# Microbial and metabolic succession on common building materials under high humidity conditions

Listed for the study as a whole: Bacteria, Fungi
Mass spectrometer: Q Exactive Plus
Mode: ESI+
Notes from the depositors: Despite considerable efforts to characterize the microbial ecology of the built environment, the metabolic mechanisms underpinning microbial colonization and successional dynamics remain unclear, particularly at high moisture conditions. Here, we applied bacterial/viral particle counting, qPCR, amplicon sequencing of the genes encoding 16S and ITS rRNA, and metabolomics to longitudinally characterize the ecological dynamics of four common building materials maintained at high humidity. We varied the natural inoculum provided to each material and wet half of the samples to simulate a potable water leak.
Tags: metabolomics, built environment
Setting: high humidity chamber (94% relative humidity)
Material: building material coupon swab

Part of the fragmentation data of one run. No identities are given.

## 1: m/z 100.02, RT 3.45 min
55.0558 <100>
83.0872 <61>
69.0352 <42>
83.0508 <41>
81.0714 <35>
56.9663 <21>
79.0560 <13>
53.0401 <10>
58.0668 <9>
59.0508 <9>
71.0508 <9>
58.0303 <8>
72.8816 <5>
76.9123 <5>
56.0509 <4>
50.9632 <3>

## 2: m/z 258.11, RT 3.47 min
104.1088 <100>
84.9614 <86>
136.9331 <32>
154.9442 <31>
56.9664 <28>
76.0410 <27>
125.0020 <25>
98.9860 <12>
258.1138 <11>
95.0873 <11>
86.0982 <10>
98.9771 <10>
75.0278 <9>
128.0730 <9>
72.8792 <9>
170.9161 <8>
238.9342 <7>
82.0672 <7>

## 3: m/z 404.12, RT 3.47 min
149.0466 <100>
361.2430 <54>
151.0262 <53>
150.0465 <39>
360.2406 <34>
151.0440 <22>
372.1021 <16>
167.0580 <16>
97.0300 <14>
362.2411 <9>
152.0260 <9>
153.0230 <7>
329.0826 <7>
169.0386 <5>
134.0624 <4>
84.9617 <4>
113.8764 <4>
54.0525 <4>

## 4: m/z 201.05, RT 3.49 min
136.9326 <100>
88.0774 <88>
154.9430 <73>
137.9663 <38>
57.0714 <25>
114.9501 <22>
102.0927 <22>
159.9481 <22>
56.9663 <20>
67.0559 <19>
172.9536 <18>
55.0558 <18>
74.0614 <18>
98.9857 <16>
69.0349 <16>
81.0715 <15>
84.9612 <14>
108.0461 <13>

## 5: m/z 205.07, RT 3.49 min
149.0253 <100>
136.9328 <47>
154.9436 <28>
205.0711 <20>
57.0712 <19>
121.0301 <18>
85.0300 <7>
56.9662 <5>
118.9224 <5>
84.9614 <4>
72.8810 <4>
150.0288 <4>
60.0460 <4>
156.8314 <4>
113.9337 <4>
93.0352 <3>

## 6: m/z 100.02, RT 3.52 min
55.0558 <100>
83.0874 <76>
69.0350 <47>
81.0715 <46>
83.0508 <44>
59.0507 <16>
58.0666 <13>
56.9663 <10>
71.0511 <9>
79.0557 <9>
53.0400 <8>
73.8965 <6>
61.0926 <5>

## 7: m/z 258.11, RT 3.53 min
104.1088 <100>
84.9614 <74>
76.0409 <33>
56.9663 <29>
86.0982 <25>
125.0017 <23>
75.0277 <14>
85.0299 <11>
136.9330 <9>
154.9434 <8>
60.0822 <8>
128.0729 <8>
184.0763 <7>
55.0559 <7>
113.8751 <7>
170.9160 <7>
57.0714 <7>
258.1128 <7>

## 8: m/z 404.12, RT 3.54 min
149.0466 <100>
151.0259 <51>
360.2423 <32>
361.2445 <28>
151.0442 <22>
372.1024 <10>
150.0478 <10>
362.2400 <9>
152.0262 <9>
167.0577 <9>
400.2671 <6>
166.0733 <6>
97.0304 <6>
72.8811 <6>
84.9614 <5>
260.7519 <5>

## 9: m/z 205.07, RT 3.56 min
149.0253 <100>
136.9328 <47>
205.0714 <31>
57.0713 <23>
154.9438 <22>
121.0305 <12>
150.0287 <7>
85.0301 <7>
136.9240 <6>
82.0883 <5>
84.9616 <5>

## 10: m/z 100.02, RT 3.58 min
55.0558 <100>
83.0872 <64>
69.0352 <60>
81.0716 <55>
83.0509 <44>
56.9663 <33>
59.0506 <14>
71.0508 <13>
79.0560 <12>
58.0667 <11>
82.0750 <11>
81.0232 <9>
89.9773 <8>

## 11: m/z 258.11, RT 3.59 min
104.1088 <100>
84.9614 <69>
56.9663 <30>
76.0409 <26>
75.0278 <15>
154.9444 <14>
125.0019 <11>
86.0984 <11>
82.0667 <10>
136.9337 <10>
95.0872 <10>
57.0714 <9>
93.0384 <7>
170.9161 <7>
200.8229 <7>
89.9789 <7>
59.0508 <7>
238.9629 <6>

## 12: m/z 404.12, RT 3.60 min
149.0469 <100>
361.2440 <55>
360.2409 <52>
151.0262 <52>
150.0475 <29>
372.1024 <11>
97.0300 <9>
151.0433 <8>
362.2389 <8>
152.0262 <8>
169.0364 <6>
167.0578 <6>
84.9611 <6>
113.8735 <5>
89.9720 <5>
64.8882 <4>

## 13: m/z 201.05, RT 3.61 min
136.9334 <100>
154.9438 <94>
88.0773 <77>
137.9665 <73>
96.9395 <37>
156.9859 <33>
74.0617 <30>
69.0715 <29>
57.0713 <28>
84.9616 <27>
56.9663 <26>
100.0083 <25>
109.1033 <25>
89.9761 <24>
98.9860 <24>
114.9500 <22>
155.9776 <21>
95.0876 <21>

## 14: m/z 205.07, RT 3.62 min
149.0252 <100>
136.9329 <28>
57.0713 <23>
154.9439 <21>
205.0710 <19>
85.0299 <11>
56.9662 <6>
150.0290 <4>
113.8790 <4>
121.0301 <3>
80.9330 <2>
50.9936 <2>
80.9415 <2>
65.0397 <2>
80.0373 <2>

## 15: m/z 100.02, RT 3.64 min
55.0558 <100>
83.0873 <73>
83.0509 <48>
81.0715 <45>
69.0351 <36>
56.9663 <19>
58.0667 <15>
71.0509 <10>
79.0558 <9>
98.1091 <9>
89.9755 <8>
59.0506 <8>
72.8781 <8>
58.0302 <7>

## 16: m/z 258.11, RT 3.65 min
104.1088 <100>
84.9614 <86>
76.0410 <33>
56.9662 <30>
75.0278 <26>
125.0018 <25>
57.0714 <14>
136.9329 <11>
86.0979 <10>
59.0507 <9>
98.9771 <8>
60.0823 <8>
217.0766 <8>
81.0715 <8>
240.1068 <7>
186.8197 <7>
128.0725 <7>
113.8773 <7>

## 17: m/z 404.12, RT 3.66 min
149.0469 <100>
151.0257 <67>
360.2435 <32>
361.2430 <30>
150.0467 <23>
151.0437 <14>
362.2407 <12>
153.0231 <12>
152.0261 <10>
97.0302 <8>
167.0580 <7>
72.8832 <7>
84.8793 <6>

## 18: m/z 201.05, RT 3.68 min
88.0775 <100>
154.9431 <67>
57.0715 <54>
102.0930 <47>
136.9330 <45>
137.9659 <44>
159.9479 <44>
84.9611 <44>
67.0557 <42>
69.0713 <37>
56.9661 <33>
98.9857 <32>
74.0616 <32>
114.9499 <31>
96.9392 <31>
156.9854 <30>
81.0716 <29>
55.0557 <18>

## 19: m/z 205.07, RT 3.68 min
149.0253 <100>
136.9334 <23>
57.0714 <20>
205.0708 <9>
121.0300 <8>
113.8776 <7>
154.9442 <7>
85.0302 <7>
65.0402 <6>
56.9663 <6>
72.8803 <6>
109.1272 <4>
93.9472 <4>

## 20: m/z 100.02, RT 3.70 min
55.0558 <100>
83.0872 <49>
81.0716 <44>
83.0509 <41>
69.0351 <34>
58.0666 <21>
71.0508 <13>
56.9664 <11>
79.0560 <9>
59.0508 <8>
80.8929 <6>
95.1266 <6>
70.0292 <6>

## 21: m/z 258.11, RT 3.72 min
104.1088 <100>
84.9614 <85>
76.0410 <47>
75.0277 <39>
56.9662 <27>
125.0018 <11>
57.0714 <11>
258.1138 <10>
95.0874 <9>
109.1032 <8>
81.0715 <8>
89.9759 <7>
86.0980 <7>
69.0713 <7>
154.9440 <7>
217.0775 <7>
67.0560 <6>
170.9159 <6>

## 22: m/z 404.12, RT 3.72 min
149.0469 <100>
151.0262 <64>
361.2448 <50>
360.2405 <39>
150.0470 <36>
372.1030 <22>
362.2407 <22>
167.0575 <11>
151.0435 <11>
97.0303 <10>
169.0374 <8>
152.0278 <7>
358.9678 <7>
103.0133 <6>
73.0482 <5>
111.1446 <5>
76.0764 <5>

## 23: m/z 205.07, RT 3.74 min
149.0254 <100>
121.0306 <20>
57.0713 <19>
205.0712 <19>
113.8764 <8>
154.9443 <6>
56.9664 <6>
136.9331 <6>
84.9613 <5>
162.0172 <5>

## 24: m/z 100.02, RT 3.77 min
55.0558 <100>
83.0873 <84>
81.0716 <72>
69.0351 <55>
83.0509 <48>
79.0559 <25>
59.0506 <22>
58.0666 <20>
71.0509 <11>
56.9663 <10>
53.0401 <9>
55.0193 <7>
82.0751 <7>
58.0302 <7>

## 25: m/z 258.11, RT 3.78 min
104.1087 <100>
84.9614 <67>
170.9165 <42>
56.9663 <40>
125.0019 <15>
86.0982 <15>
76.0410 <15>
89.9740 <12>
57.0714 <12>
75.0277 <11>
184.0767 <10>
154.9437 <10>
140.0992 <8>
136.9333 <8>
72.8801 <8>
102.9285 <8>
73.0383 <7>
55.0194 <7>

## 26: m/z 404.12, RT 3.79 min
149.0468 <100>
151.0260 <72>
150.0460 <38>
361.2450 <27>
97.0302 <18>
152.0257 <17>
360.2417 <17>
167.0578 <11>
362.2458 <9>
169.0366 <9>
136.9327 <8>
154.9438 <8>
210.9708 <8>
372.0998 <7>
344.1090 <7>
56.9663 <6>
98.9775 <6>
113.8732 <5>

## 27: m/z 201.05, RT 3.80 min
88.0775 <100>
67.0560 <60>
137.9661 <38>
57.0714 <33>
102.0930 <29>
55.0556 <22>
81.0715 <22>
98.9862 <22>
56.9662 <21>
109.1031 <20>
108.0464 <19>
74.0618 <18>
159.9487 <17>
96.9395 <17>
138.9736 <17>
89.9762 <17>
136.9338 <17>
84.9615 <16>

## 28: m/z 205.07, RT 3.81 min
149.0251 <100>
57.0713 <26>
136.9331 <26>
121.0304 <13>
154.9441 <12>
205.0716 <11>
85.0303 <8>
89.9749 <8>
72.8791 <8>
119.1620 <6>
67.0555 <6>
104.0114 <5>

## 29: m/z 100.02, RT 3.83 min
55.0557 <100>
81.0715 <74>
83.0870 <61>
83.0507 <48>
69.0350 <42>
58.0666 <17>
79.0559 <16>
59.0506 <15>
89.9761 <13>
56.9663 <11>
58.9107 <8>
71.0511 <8>

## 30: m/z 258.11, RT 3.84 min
104.1088 <100>
170.9162 <65>
84.9615 <50>
76.0411 <33>
136.9332 <27>
125.0017 <25>
86.0981 <23>
226.9435 <23>
56.9664 <23>
75.0277 <12>
154.9438 <11>
217.0782 <10>
244.9536 <10>
95.0870 <9>
98.9860 <8>
188.9255 <8>
113.9659 <7>
57.0713 <7>

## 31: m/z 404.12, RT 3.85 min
149.0468 <100>
151.0262 <62>
361.2432 <42>
360.2393 <31>
150.0473 <22>
152.0272 <15>
362.2410 <15>
151.0445 <15>
97.0301 <15>
372.1004 <9>
167.0580 <9>
136.9329 <8>
154.9442 <8>
98.9858 <5>
228.9816 <5>
169.0375 <5>
210.9702 <5>
316.9996 <5>

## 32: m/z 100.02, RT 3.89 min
55.0559 <100>
81.0716 <69>
83.0874 <60>
83.0510 <53>
69.0353 <35>
71.0508 <27>
59.0507 <25>
79.0561 <18>
56.9663 <10>
58.0667 <10>
58.0304 <7>
57.0350 <6>
53.0402 <5>
70.0382 <5>
96.8752 <4>
74.0957 <4>

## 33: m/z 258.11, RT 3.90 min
104.1088 <100>
170.9163 <59>
84.9615 <40>
226.9424 <24>
188.9270 <22>
258.1098 <18>
56.9661 <15>
125.0017 <14>
76.0408 <14>
86.0979 <12>
244.9529 <12>
136.9329 <11>
57.0714 <10>
154.9440 <10>
75.0274 <9>
98.9770 <8>
146.9758 <8>
217.0789 <8>

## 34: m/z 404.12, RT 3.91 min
149.0468 <100>
151.0259 <74>
361.2421 <32>
150.0462 <32>
360.2423 <23>
372.1002 <22>
151.0440 <19>
97.0302 <17>
136.9334 <16>
167.0575 <10>
152.0273 <9>
154.9436 <6>
362.2415 <6>
72.8821 <6>
296.1178 <5>
153.0230 <5>
249.3122 <5>
169.0363 <5>

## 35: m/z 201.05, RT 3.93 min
88.0775 <100>
102.0930 <50>
57.0715 <40>
137.9664 <39>
98.9857 <33>
74.0617 <32>
114.9500 <25>
69.0714 <24>
154.9435 <24>
69.0350 <23>
136.9329 <22>
81.0714 <22>
67.0556 <22>
159.9477 <20>
95.0872 <19>
55.0556 <18>
114.9578 <9>
83.0507 <9>

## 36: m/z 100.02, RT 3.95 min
55.0558 <100>
83.0508 <59>
81.0714 <50>
83.0872 <42>
69.0350 <42>
79.0557 <16>
56.9662 <13>
59.0507 <11>
81.9365 <9>
72.8807 <8>
71.0511 <8>
51.0270 <7>

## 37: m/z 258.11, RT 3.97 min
104.1088 <100>
170.9159 <67>
84.9614 <53>
76.0410 <31>
57.0713 <14>
125.0020 <13>
56.9664 <13>
86.0982 <12>
154.9439 <11>
136.9333 <11>
67.0559 <11>
188.9284 <8>
75.0276 <8>
60.0824 <8>
109.1035 <8>
172.9561 <7>
71.0873 <7>
81.0717 <7>

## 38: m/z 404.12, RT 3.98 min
149.0470 <100>
151.0262 <66>
150.0473 <34>
361.2460 <24>
152.0263 <12>
97.0302 <12>
151.0444 <10>
360.2411 <9>
136.9330 <8>
167.0578 <7>
72.8783 <7>
113.8744 <7>
304.1419 <7>
154.9434 <6>
372.0978 <6>
153.0222 <6>
210.9728 <5>
84.9611 <5>

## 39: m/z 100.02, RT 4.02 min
55.0558 <100>
83.0872 <62>
81.0717 <55>
69.0351 <51>
83.0508 <46>
71.0508 <23>
58.0667 <13>
79.0561 <13>
59.0506 <12>
56.9663 <12>
53.0400 <6>
89.9751 <6>
78.0046 <5>
73.9927 <5>
55.9227 <4>

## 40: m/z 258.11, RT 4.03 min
170.9164 <100>
104.1088 <91>
84.9615 <52>
76.0410 <25>
86.0981 <15>
75.0277 <15>
125.0018 <13>
226.9445 <13>
217.0776 <10>
98.9864 <10>
154.9435 <10>
57.0713 <9>
258.1132 <9>
81.0717 <9>
198.9113 <9>
136.9332 <9>
89.9750 <8>
175.1353 <7>

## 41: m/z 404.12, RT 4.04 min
149.0468 <100>
151.0262 <61>
360.2410 <44>
361.2433 <41>
150.0472 <34>
151.0439 <20>
152.0263 <17>
167.0585 <16>
153.0232 <10>
362.2419 <9>
97.0302 <7>
113.8763 <5>
372.1024 <5>
169.0368 <5>
340.6534 <4>
191.1033 <4>
218.1781 <4>
288.8213 <4>

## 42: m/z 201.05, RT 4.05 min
88.0772 <100>
57.0713 <75>
98.9860 <63>
137.9659 <59>
74.0617 <53>
67.0559 <47>
81.0714 <26>
136.9326 <24>
102.0931 <24>
69.0715 <24>
114.9503 <24>
154.9434 <24>
55.0556 <22>
96.9393 <22>
182.9759 <21>
69.0350 <19>
95.0870 <18>
56.9663 <18>

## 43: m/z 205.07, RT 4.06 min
149.0249 <100>
57.0714 <11>
121.0306 <10>
136.9333 <7>
89.9730 <7>
65.0401 <6>
85.0300 <6>
72.8790 <6>
113.8708 <5>
173.0800 <5>

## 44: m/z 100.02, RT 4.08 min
55.0559 <100>
83.0874 <70>
81.0717 <57>
83.0509 <44>
69.0352 <33>
71.0508 <18>
59.0507 <12>
58.0668 <10>
79.0559 <9>
58.0304 <8>

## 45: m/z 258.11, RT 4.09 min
170.9161 <100>
104.1089 <84>
84.9613 <63>
56.9663 <26>
75.0278 <13>
76.0408 <13>
81.0717 <12>
57.0713 <11>
198.9124 <11>
125.0015 <11>
95.0871 <10>
188.9274 <10>
182.9754 <10>
98.9771 <9>
226.9443 <9>
136.9330 <9>
86.0981 <9>
216.9565 <7>

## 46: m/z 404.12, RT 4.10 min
149.0468 <100>
151.0264 <46>
360.2422 <32>
361.2428 <26>
150.0475 <14>
372.1021 <12>
167.0575 <10>
169.0376 <8>
113.8782 <8>
97.0303 <8>
151.0435 <8>
182.9758 <7>
89.9781 <7>
329.0858 <7>
187.0011 <6>
103.8624 <6>
142.9563 <6>
94.8896 <5>

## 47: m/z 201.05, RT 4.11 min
98.9859 <100>
127.0171 <17>
88.0775 <3>

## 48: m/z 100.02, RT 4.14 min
55.0558 <100>
81.0715 <52>
83.0872 <46>
83.0507 <41>
69.0351 <25>
58.0665 <15>
71.0507 <14>
79.0556 <13>
89.9785 <12>
56.9663 <11>
80.9212 <10>

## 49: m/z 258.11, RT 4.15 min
104.1087 <100>
136.9323 <42>
84.9615 <37>
170.9164 <36>
75.0277 <34>
182.9758 <33>
76.0410 <24>
154.9438 <12>
86.0984 <12>
200.9864 <12>
98.9775 <12>
57.0714 <11>
98.9857 <11>
125.0019 <10>
74.9325 <9>
60.0823 <8>
164.9651 <8>
56.9665 <8>

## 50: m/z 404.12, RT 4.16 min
149.0466 <100>
360.2418 <71>
151.0261 <57>
361.2431 <51>
372.1035 <33>
150.0473 <16>
151.0434 <14>
97.0302 <12>
362.2460 <9>
186.2231 <8>
113.8731 <8>
103.0287 <6>
72.8802 <6>

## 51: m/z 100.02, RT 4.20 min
55.0558 <100>
83.0872 <57>
83.0508 <57>
81.0716 <53>
69.0350 <17>
59.0507 <12>
71.0506 <11>
56.9663 <10>

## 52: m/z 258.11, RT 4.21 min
104.1087 <100>
182.9751 <90>
136.9330 <65>
154.9436 <55>
200.9855 <41>
84.9614 <26>
75.0278 <21>
164.9646 <21>
76.0411 <20>
86.0983 <18>
170.9161 <11>
239.0020 <10>
118.9230 <10>
98.9858 <10>
125.0022 <9>
56.9664 <9>
172.9539 <7>
258.1132 <7>

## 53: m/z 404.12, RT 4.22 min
149.0468 <100>
151.0258 <50>
361.2419 <43>
150.0468 <34>
360.2416 <31>
98.9858 <24>
372.1017 <10>
152.0263 <10>
362.2435 <10>
151.0439 <8>
97.0301 <8>
167.0582 <8>
182.9752 <8>
72.8800 <6>
75.0276 <5>
258.3016 <5>
80.9042 <4>

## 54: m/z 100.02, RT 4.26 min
55.0558 <100>
83.0508 <64>
81.0716 <62>
69.0351 <49>
83.0871 <31>
71.0505 <18>
79.0557 <12>
88.9050 <12>
56.9662 <12>
57.9266 <10>

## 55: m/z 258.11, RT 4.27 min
182.9754 <100>
136.9329 <88>
104.1088 <79>
154.9432 <63>
200.9857 <57>
84.9614 <38>
239.0023 <31>
125.0019 <30>
164.9653 <28>
75.0276 <25>
170.9160 <24>
86.0981 <13>
56.9663 <13>
76.0409 <10>
98.9862 <10>
60.0823 <10>
57.0714 <9>
95.0871 <9>

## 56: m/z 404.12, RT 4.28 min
149.0468 <100>
361.2428 <44>
151.0260 <43>
360.2421 <39>
150.0478 <31>
362.2419 <28>
151.0442 <21>
98.9860 <12>
97.0302 <12>
153.0233 <10>
372.1055 <10>
167.0586 <9>
152.0258 <7>
72.8810 <6>
206.9117 <6>
282.0202 <6>
113.8741 <6>
203.0594 <5>

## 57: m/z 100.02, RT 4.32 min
55.0559 <100>
83.0507 <72>
81.0714 <70>
83.0872 <63>
71.0507 <28>
69.0350 <18>
79.0557 <13>
72.8809 <11>

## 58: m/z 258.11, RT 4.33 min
104.1087 <100>
182.9752 <91>
136.9330 <75>
154.9439 <40>
200.9863 <40>
239.0022 <36>
164.9647 <32>
84.9614 <25>
75.0276 <15>
172.9549 <11>
125.0020 <9>
98.9773 <9>
76.0410 <9>
55.0558 <9>
56.9662 <8>
72.8820 <8>
64.9556 <8>
80.9945 <6>

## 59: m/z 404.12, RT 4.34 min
149.0469 <100>
361.2429 <46>
151.0264 <39>
360.2427 <34>
150.0477 <32>
372.1007 <12>
151.0442 <9>
167.0585 <9>
98.9860 <8>
97.0302 <8>
362.2418 <8>
72.8808 <7>
113.8749 <7>
152.0258 <6>
72.9889 <6>
153.0229 <6>
163.9770 <6>
68.9693 <6>

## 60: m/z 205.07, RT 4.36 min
149.0253 <100>
57.0713 <27>
205.0708 <13>
121.0299 <9>
194.9440 <6>
110.0855 <6>
170.1799 <6>
82.9764 <6>
118.0257 <6>
65.0401 <5>

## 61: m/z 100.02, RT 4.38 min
55.0559 <100>
83.0874 <70>
81.0717 <55>
69.0351 <46>
83.0509 <44>
59.0507 <17>
71.0509 <17>
72.8806 <11>
89.9775 <10>
79.0561 <9>
56.9664 <7>
72.9755 <7>
53.0399 <6>

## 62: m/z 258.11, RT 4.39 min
104.1089 <100>
182.9753 <69>
136.9333 <54>
154.9440 <52>
84.9613 <44>
200.9864 <39>
164.9650 <20>
56.9663 <18>
76.0409 <16>
170.9161 <15>
75.0278 <14>
81.0719 <13>
89.9721 <11>
57.0714 <11>
125.0020 <10>
127.8988 <10>
86.0982 <9>
203.2348 <9>

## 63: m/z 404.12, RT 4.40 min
149.0469 <100>
151.0262 <43>
360.2404 <36>
361.2428 <30>
150.0467 <28>
362.2426 <16>
152.0264 <16>
151.0442 <15>
97.0302 <7>
167.0578 <6>
372.1012 <5>
113.8779 <4>
153.0230 <4>
392.1205 <3>
98.9865 <3>
198.2079 <3>
329.0806 <3>
371.3977 <3>

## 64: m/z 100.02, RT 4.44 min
55.0558 <100>
83.0508 <54>
83.0873 <52>
69.0348 <43>
81.0714 <38>
59.0506 <15>
89.9776 <13>
79.0555 <11>
71.0507 <10>
72.8788 <10>
72.8827 <9>
81.0561 <9>

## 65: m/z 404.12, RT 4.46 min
149.0468 <100>
151.0258 <47>
361.2427 <36>
150.0482 <31>
151.0445 <27>
360.2425 <27>
167.0582 <9>
153.0228 <8>
169.0370 <8>
329.0853 <8>
152.0277 <8>
89.9776 <7>
72.8795 <6>
388.1602 <5>
140.8849 <5>
304.3791 <5>
108.0267 <4>
97.0301 <4>

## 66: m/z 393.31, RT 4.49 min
132.0672 <100>
160.0622 <88>
149.0255 <58>
86.0618 <46>
261.1114 <35>
150.0290 <16>
74.0618 <13>
56.0510 <9>
114.0570 <9>
372.8198 <8>
75.0275 <8>
89.9758 <7>
70.9987 <6>

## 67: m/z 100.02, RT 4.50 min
55.0558 <100>
83.0507 <63>
83.0872 <54>
81.0715 <48>
69.0349 <21>
71.0506 <16>
79.0559 <12>
53.0399 <11>
58.0667 <11>
72.8787 <10>

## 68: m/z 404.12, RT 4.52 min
149.0467 <100>
361.2414 <50>
151.0258 <44>
360.2419 <32>
150.0472 <32>
362.2416 <25>
372.1018 <11>
97.0301 <10>
151.0438 <10>
167.0577 <9>
169.0374 <7>
152.0259 <6>
334.2579 <6>
113.8737 <5>
72.8817 <5>
193.0163 <5>
174.8360 <5>
130.0074 <5>

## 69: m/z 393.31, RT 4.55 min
160.0624 <100>
132.0674 <87>
261.1121 <43>
149.0255 <35>
86.0618 <32>
74.0617 <26>
56.0509 <10>
114.0566 <10>
150.0291 <8>
102.0567 <6>
75.0278 <6>
219.1998 <5>
89.9189 <5>
89.9758 <5>
113.8741 <5>
88.0414 <4>
80.8844 <4>
53.0067 <4>

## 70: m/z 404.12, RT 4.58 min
149.0468 <100>
151.0258 <44>
360.2413 <30>
361.2438 <30>
150.0467 <29>
151.0438 <23>
167.0574 <18>
152.0262 <8>
97.0302 <8>
153.0231 <8>
169.0369 <6>
362.2362 <6>
250.2338 <5>
372.0995 <5>
72.8819 <4>
213.2222 <4>
96.0751 <4>
69.0681 <3>

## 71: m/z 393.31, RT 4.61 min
132.0673 <100>
160.0627 <89>
261.1108 <37>
86.0617 <28>
149.0251 <19>
56.0509 <17>
74.0616 <15>
114.0566 <9>
102.0568 <8>
102.0388 <5>
60.0458 <5>
113.8735 <4>
159.0999 <4>
92.9643 <4>
136.8221 <4>

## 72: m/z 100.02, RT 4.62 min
55.0557 <100>
81.0715 <52>
83.0870 <50>
83.0508 <42>
69.0349 <25>
72.8813 <24>
71.0511 <12>
79.0556 <11>

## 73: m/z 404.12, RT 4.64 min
149.0466 <100>
151.0260 <60>
361.2429 <41>
150.0473 <29>
151.0438 <25>
360.2419 <12>
97.0301 <10>
152.0263 <9>
362.2404 <8>
372.1005 <8>
113.8752 <6>
153.0234 <6>
167.0564 <6>
139.1018 <5>
73.0485 <5>
156.0464 <5>
57.0712 <4>
50.9932 <3>

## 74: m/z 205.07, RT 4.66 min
149.0252 <100>
57.0715 <14>
121.0301 <12>
113.8764 <9>
150.0285 <7>
72.8797 <7>
202.1480 <6>
150.8749 <6>
81.0354 <6>
